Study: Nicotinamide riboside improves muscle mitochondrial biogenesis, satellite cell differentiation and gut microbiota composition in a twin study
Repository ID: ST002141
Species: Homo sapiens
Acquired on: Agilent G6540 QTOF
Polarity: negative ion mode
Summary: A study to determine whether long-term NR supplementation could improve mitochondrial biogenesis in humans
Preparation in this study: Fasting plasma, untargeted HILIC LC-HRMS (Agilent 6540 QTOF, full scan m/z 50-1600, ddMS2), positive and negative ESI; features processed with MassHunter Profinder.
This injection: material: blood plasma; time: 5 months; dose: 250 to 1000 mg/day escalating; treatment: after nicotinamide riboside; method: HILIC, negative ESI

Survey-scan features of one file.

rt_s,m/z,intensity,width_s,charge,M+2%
302,486.999,1.0e3,15,-,-
302,324.991,1.0e3,18,-,-
302,490.996,9.7e2,27,-,-
302,505.005,9.4e2,8,-,-
302,482.994,9.0e2,10,-,-
302,450.998,8.9e2,9,-,-
302,474.994,8.7e2,32,-,-
302,322.995,8.2e2,14,-,-
302,547.008,7.7e2,4,-,-
303,615.006,9.3e2,10,-,-
303,388.996,9.1e2,7,-,-
303,440.991,8.9e2,6,-,-
303,606.995,8.0e2,14,-,-
303,698.999,7.9e2,24,-,-
303,406.996,8.4e2,5,-,-
303,379.001,8.3e2,3,-,-
303,611.002,7.9e2,13,-,-
303,607.003,7.8e2,7,-,-
304,518.991,9.6e2,12,-,-
304,300.995,8.3e2,7,-,-
304,552.994,7.9e2,17,-,-
305,548.997,7.8e2,12,-,-
306,358.997,1.2e3,13,-,-
306,438.999,9.5e2,3,-,-
306,488.994,9.0e2,13,-,-
307,506.990,9.4e2,10,-,-
307,598.993,8.3e2,10,-,-
307,186.104,9.7e2,25,-,-
307,440.997,9.7e2,4,-,-
307,306.999,8.1e2,4,-,-
307,512.993,8.0e2,18,-,-
308,400.989,1.0e3,5,-,-
308,616.998,7.7e2,7,-,-
309,394.983,1.1e3,17,-,-
309,344.982,1.1e3,5,-,-
309,356.992,1.0e3,7,-,-
309,334.995,9.5e2,9,-,-
309,627.001,9.1e2,7,-,-
310,522.998,9.9e2,49,-,-
310,338.993,8.9e2,10,-,-
310,727.000,8.7e2,28,-,-
310,280.983,8.4e2,13,-,-
310,678.999,8.0e2,32,-,-
311,448.997,8.9e2,13,-,-
311,733.008,7.7e2,12,-,-
311,373.005,1.1e3,7,-,-
311,456.997,9.2e2,26,-,-
311,502.996,8.1e2,23,-,-
312,513.004,1.0e3,10,-,-
312,560.999,8.5e2,16,-,-
312,450.993,8.2e2,7,-,-
312,615.003,7.7e2,14,-,-
312,535.000,9.4e2,6,-,-
312,302.990,7.8e2,17,-,-
312,882.994,7.8e2,7,-,-
312,718.999,7.6e2,20,-,-
313,406.998,1.2e3,6,-,-
313,418.993,1.1e3,35,-,-
313,300.991,1.0e3,10,-,-
313,304.989,9.2e2,13,-,-
313,576.995,8.7e2,14,-,-
313,755.000,7.9e2,7,-,-
314,344.987,1.2e3,10,-,-
314,537.004,9.8e2,13,-,-
314,468.993,9.8e2,12,-,-
314,582.996,9.4e2,6,-,-
314,483.002,8.6e2,10,-,-
314,566.998,8.3e2,17,-,-
314,429.000,8.0e2,8,-,-
314,514.996,7.9e2,26,-,-
314,292.987,7.9e2,27,-,-
314,579.004,7.9e2,9,-,-
314,402.993,1.1e3,7,-,-
314,268.988,1.0e3,17,-,-
314,370.993,1.0e3,5,-,-
314,336.995,9.6e2,16,-,-
314,386.998,9.6e2,4,-,-
314,555.001,9.4e2,34,-,-
314,667.004,9.2e2,13,-,-
314,540.994,9.1e2,18,1,-
314,570.997,8.4e2,17,-,-
314,298.994,7.7e2,12,-,-
315,533.001,1.0e3,17,-,-
315,438.994,9.4e2,10,-,-
315,448.991,9.2e2,6,-,-
315,550.991,9.1e2,6,-,-
315,368.109,8.8e2,13,-,-
315,716.999,8.5e2,12,-,-
315,480.993,8.4e2,28,-,-
315,392.995,8.3e2,18,-,-
315,732.999,8.2e2,25,-,-
315,713.005,7.9e2,23,-,-
315,460.997,7.9e2,10,-,-
315,749.003,7.7e2,9,-,-
315,550.998,1.2e3,20,-,-
315,423.000,1.1e3,31,-,-
315,296.997,9.7e2,15,-,-
315,252.992,9.2e2,17,-,-
315,458.992,9.0e2,21,-,-
315,449.004,8.7e2,5,-,-
315,378.998,8.3e2,18,-,-
315,248.054,7.9e2,2,-,-
315,372.998,7.9e2,6,-,-
316,354.991,1.2e3,19,-,-
316,376.989,1.1e3,17,-,-
316,334.991,1.0e3,8,-,-
316,190.994,7.9e2,17,-,-
316,478.998,7.7e2,17,-,-
316,403.000,7.7e2,7,-,-
316,544.986,7.7e2,9,-,-
317,325.055,1.1e3,15,-,-
317,386.991,1.1e3,16,-,-
317,432.993,1.0e3,12,-,-
317,705.005,1.0e3,6,-,-
317,400.996,9.9e2,18,-,-
317,426.990,9.6e2,10,-,-
317,405.004,9.1e2,6,-,-
317,590.990,9.1e2,7,-,-
317,470.998,8.5e2,43,-,-
317,647.002,8.3e2,15,-,-
317,170.988,8.2e2,7,-,-
317,622.994,8.2e2,17,-,-
317,500.994,9.7e2,33,-,-
317,318.996,9.6e2,6,-,-
317,456.992,9.5e2,13,-,-
317,510.997,9.5e2,23,-,-
317,601.001,9.0e2,9,-,-
317,464.997,8.3e2,29,-,-
317,242.989,8.2e2,17,-,-
318,490.995,1.1e3,46,-,-
318,192.990,9.7e2,18,-,-
318,524.994,8.5e2,4,-,-
318,592.999,8.0e2,20,-,-
318,261.001,7.9e2,7,-,-
318,368.992,1.1e3,13,-,-
318,396.994,1.0e3,17,-,-
318,452.997,9.6e2,29,-,-
318,637.001,9.0e2,31,-,-
318,209.004,8.5e2,18,-,-
319,484.999,9.7e2,13,-,-
319,312.990,9.6e2,29,-,-
319,286.993,9.4e2,16,-,-
319,532.995,8.8e2,10,-,-
319,346.995,8.3e2,10,-,-
319,520.996,8.3e2,9,-,-
319,494.989,8.0e2,17,-,-
319,542.994,7.8e2,32,-,-
320,180.988,1.1e3,36,-,-
320,336.990,9.9e2,9,-,-
320,690.998,9.6e2,6,-,-
320,526.995,8.7e2,13,-,-
320,530.995,8.5e2,6,-,-
320,314.991,8.3e2,34,-,-
320,619.003,7.9e2,37,-,-
320,384.936,7.8e2,13,-,-
320,556.998,7.7e2,18,-,-
320,130.992,1.1e3,20,-,-
320,101.024,1.1e3,18,-,-
320,406.995,1.1e3,6,-,-
320,439.000,9.7e2,2,-,-
320,572.996,9.6e2,38,-,-
320,535.001,8.9e2,10,-,-
320,598.999,7.8e2,30,-,-
321,356.996,1.1e3,48,-,-
321,280.984,1.1e3,16,-,-
321,330.998,9.3e2,5,-,-
321,291.005,8.9e2,21,-,-
321,523.004,8.7e2,5,-,-
321,630.999,8.2e2,23,-,-
321,254.989,7.9e2,9,-,-
321,444.982,7.8e2,8,-,-
322,302.990,9.4e2,7,-,-
322,548.998,9.2e2,13,-,-
322,274.995,9.1e2,13,-,-
322,384.996,1.2e3,13,-,-
322,604.999,9.9e2,31,-,-
322,513.002,9.2e2,7,-,-
322,508.991,8.9e2,31,-,-
322,371.000,8.7e2,23,-,-
322,664.998,8.4e2,14,-,-
323,390.997,1.1e3,9,-,-
323,698.998,9.7e2,15,-,-
323,569.000,9.3e2,11,-,-
323,238.995,7.8e2,17,-,-
323,404.999,9.6e2,4,-,-
323,242.053,8.7e2,8,-,-
323,609.007,8.7e2,9,-,-
323,388.999,8.2e2,10,-,-
323,650.999,7.9e2,14,-,-
323,292.985,7.8e2,4,-,-
323,676.999,7.7e2,15,-,-
324,1033.990,1.0e3,38,-,-
324,230.990,1.0e3,7,-,-
324,502.996,9.7e2,12,-,-
324,320.998,8.9e2,11,-,-
324,580.997,8.2e2,8,-,-
324,520.990,7.7e2,9,-,-
325,372.998,9.8e2,8,-,-
325,594.985,9.5e2,6,-,-
325,176.998,9.1e2,6,-,-
325,436.993,9.0e2,13,-,-
325,486.996,9.0e2,9,-,-
325,582.998,8.8e2,9,-,-
325,617.002,8.0e2,10,-,-
325,344.987,1.1e3,4,-,-
325,131.034,9.6e2,4,-,-
325,426.991,9.3e2,20,-,-
325,715.002,9.0e2,26,-,-
325,415.000,8.9e2,13,-,-
325,546.995,8.7e2,6,-,-
325,589.002,8.5e2,17,-,-
325,587.001,8.5e2,35,-,-
325,396.988,8.4e2,5,-,-
325,118.993,8.4e2,38,-,-
325,579.000,7.7e2,14,-,-
326,316.947,1.1e3,12,-,-
326,482.993,1.0e3,10,-,-
326,450.995,1.0e3,13,-,-
326,615.006,8.9e2,4,-,-
326,684.999,8.6e2,11,-,-
326,544.986,8.0e2,6,-,-
326,256.987,7.9e2,10,-,-
326,518.998,7.9e2,9,-,-
326,563.003,7.6e2,13,-,-
326,71.014,1.2e3,14,-,-
326,262.993,1.1e3,24,-,-
326,382.997,9.7e2,9,-,-
326,352.990,9.0e2,7,-,-
326,416.997,8.0e2,30,-,-
326,751.004,7.8e2,21,-,-
327,423.008,1.2e3,4,-,-
327,576.995,9.9e2,10,-,-
327,373.005,9.4e2,12,-,-
327,455.002,9.2e2,5,-,-
327,340.996,9.1e2,8,-,-
327,534.997,8.6e2,18,-,-
327,304.988,8.6e2,4,-,-
328,318.985,1.2e3,4,-,-
328,374.990,1.1e3,22,-,-
328,566.994,9.2e2,13,-,-
329,562.993,8.0e2,5,-,-
330,564.999,1.1e3,5,-,-
330,259.982,9.3e2,4,-,-
330,380.998,8.2e2,8,-,-
331,543.007,1.0e3,3,-,-
331,545.000,9.1e2,11,-,-
331,346.999,8.3e2,4,-,-
331,338.996,8.2e2,7,-,-
331,394.990,8.1e2,5,-,-
331,532.994,7.8e2,3,-,-
331,418.000,7.8e2,2,-,-
331,487.003,7.8e2,6,-,-
331,406.995,9.6e2,12,-,-
331,285.000,8.6e2,4,-,-
331,466.998,7.8e2,16,-,-
334,324.996,8.2e2,6,-,-
335,391.000,9.9e2,7,-,-
337,670.991,7.8e2,5,-,-
338,520.908,1.1e3,3,-,-
338,384.936,1.1e3,2,-,-
338,406.992,9.5e2,12,-,-
339,394.984,7.9e2,6,-,-
339,424.988,9.7e2,6,-,-
339,307.001,7.7e2,5,-,-
339,574.992,7.6e2,11,-,-
340,452.995,1.0e3,13,-,-
340,632.996,8.4e2,19,-,-
340,468.993,7.9e2,7,-,-
340,627.003,7.8e2,20,-,-
340,438.998,8.1e2,12,-,-
341,322.996,1.0e3,4,-,-
341,605.002,9.8e2,16,-,-
341,528.999,8.3e2,37,-,-
342,695.005,9.4e2,3,-,-
342,373.002,8.2e2,6,-,-
342,376.987,9.1e2,9,-,-
342,418.991,8.8e2,10,-,-
344,284.996,7.8e2,24,-,-
344,368.989,1.0e3,12,-,-
344,394.990,8.6e2,21,-,-
344,396.996,8.5e2,12,-,-
344,567.002,8.3e2,11,-,-
344,464.999,8.0e2,5,-,-
345,545.001,8.1e2,20,-,-
345,446.991,8.0e2,3,-,-
345,292.985,7.9e2,16,-,-
345,448.991,7.7e2,5,-,-
345,550.993,9.5e2,10,-,-
345,192.991,8.4e2,30,-,-
345,775.000,8.1e2,7,-,-
345,538.996,7.9e2,6,-,-
346,424.986,9.9e2,4,-,-
346,667.000,8.0e2,9,-,-
347,578.997,8.2e2,16,-,-
347,392.996,7.7e2,18,-,-
347,613.003,7.6e2,17,-,-
347,634.997,9.8e2,21,-,-
347,376.994,9.6e2,4,-,-
347,418.997,8.8e2,4,-,-
347,715.004,8.7e2,29,-,-
347,402.998,8.0e2,17,-,-
347,705.002,7.7e2,21,-,-
348,218.989,1.1e3,24,-,-
348,356.996,1.0e3,32,-,-
348,626.999,1.0e3,14,-,-
348,338.993,9.3e2,6,-,-
348,540.993,9.2e2,24,-,-
348,332.999,9.2e2,62,-,-
348,231.932,9.1e2,7,-,-
348,366.988,9.0e2,7,-,-
348,500.997,8.9e2,40,-,-
348,587.003,8.8e2,7,-,-
348,662.996,8.4e2,8,-,-
348,600.997,8.3e2,21,-,-
348,594.989,8.0e2,8,-,-
348,404.994,8.0e2,10,-,-
348,679.001,7.7e2,18,-,-
348,428.993,7.7e2,9,-,-
348,638.997,7.6e2,28,-,-
348,693.008,7.6e2,4,-,-
348,390.999,1.0e3,28,-,-
348,324.993,9.7e2,30,-,-
348,516.997,9.6e2,18,-,-
348,555.000,9.5e2,13,-,-
348,438.998,9.5e2,9,-,-
348,456.995,9.3e2,12,-,-
348,598.998,9.0e2,16,-,-
348,466.999,8.3e2,16,-,-
348,274.995,8.2e2,20,-,-
348,525.003,8.2e2,4,-,-
349,482.996,1.1e3,28,-,-
349,318.986,1.1e3,18,-,-
349,344.988,1.0e3,10,-,-
349,368.993,1.0e3,25,-,-
349,386.993,8.8e2,20,-,-
350,400.990,8.8e2,8,-,-
350,669.003,8.3e2,7,-,-
351,424.992,8.1e2,13,-,-
351,664.996,7.9e2,7,-,-
351,448.996,7.7e2,4,-,-
351,434.992,9.5e2,20,-,-
351,292.989,8.0e2,9,-,-
352,344.981,8.5e2,6,-,-
352,560.993,7.9e2,5,-,-
353,464.996,8.6e2,6,-,-
353,566.994,7.9e2,9,-,-
353,549.001,1.0e3,35,-,-
353,568.998,8.1e2,47,-,-
353,250.995,8.0e2,32,-,-
353,242.988,7.8e2,13,-,-
354,376.991,1.2e3,25,-,-
355,611.002,1.0e3,7,-,-
355,583.002,8.4e2,15,-,-
355,781.008,7.8e2,13,-,-
355,492.997,1.1e3,4,-,-
355,344.987,1.0e3,15,-,-
355,436.996,9.2e2,11,-,-
355,458.994,7.8e2,12,-,-
356,448.987,1.0e3,4,-,-
356,226.996,1.0e3,12,-,-
356,609.000,9.0e2,17,-,-
356,259.001,8.2e2,8,-,-
356,202.997,8.1e2,5,-,-
356,520.999,7.9e2,15,-,-
356,350.993,1.1e3,24,-,-
356,186.039,9.8e2,2,-,-
356,532.998,8.8e2,15,-,-
356,272.997,8.3e2,10,-,-
356,443.000,8.2e2,10,-,-
356,571.002,8.1e2,22,-,-
357,562.996,8.7e2,6,-,-
357,400.999,8.5e2,6,-,-
357,488.996,8.4e2,31,-,-
357,607.002,7.7e2,5,-,-
358,514.997,9.0e2,22,-,-
358,558.995,8.3e2,49,-,-
358,729.003,8.2e2,12,-,-
358,472.999,8.0e2,4,-,-
359,470.992,9.6e2,6,-,-
359,502.996,9.1e2,23,-,-
359,466.992,8.0e2,5,-,-
359,266.991,7.8e2,7,-,-
359,546.997,9.9e2,32,-,-
359,738.996,8.1e2,6,-,-
359,414.997,7.7e2,17,-,-
360,418.992,1.0e3,18,-,-
360,406.995,9.5e2,23,-,-
360,423.005,9.4e2,8,-,-
360,386.988,8.4e2,4,-,-
360,723.006,8.4e2,18,-,-
360,619.009,7.8e2,6,-,-
361,316.988,9.8e2,6,-,-
361,551.003,8.9e2,9,-,-
362,534.998,8.3e2,61,-,-
362,452.995,7.9e2,9,-,-
362,356.999,1.0e3,7,-,-
362,256.986,9.5e2,13,-,-
362,280.983,7.7e2,20,-,-
363,536.999,9.2e2,24,-,-
363,490.996,9.0e2,28,-,-
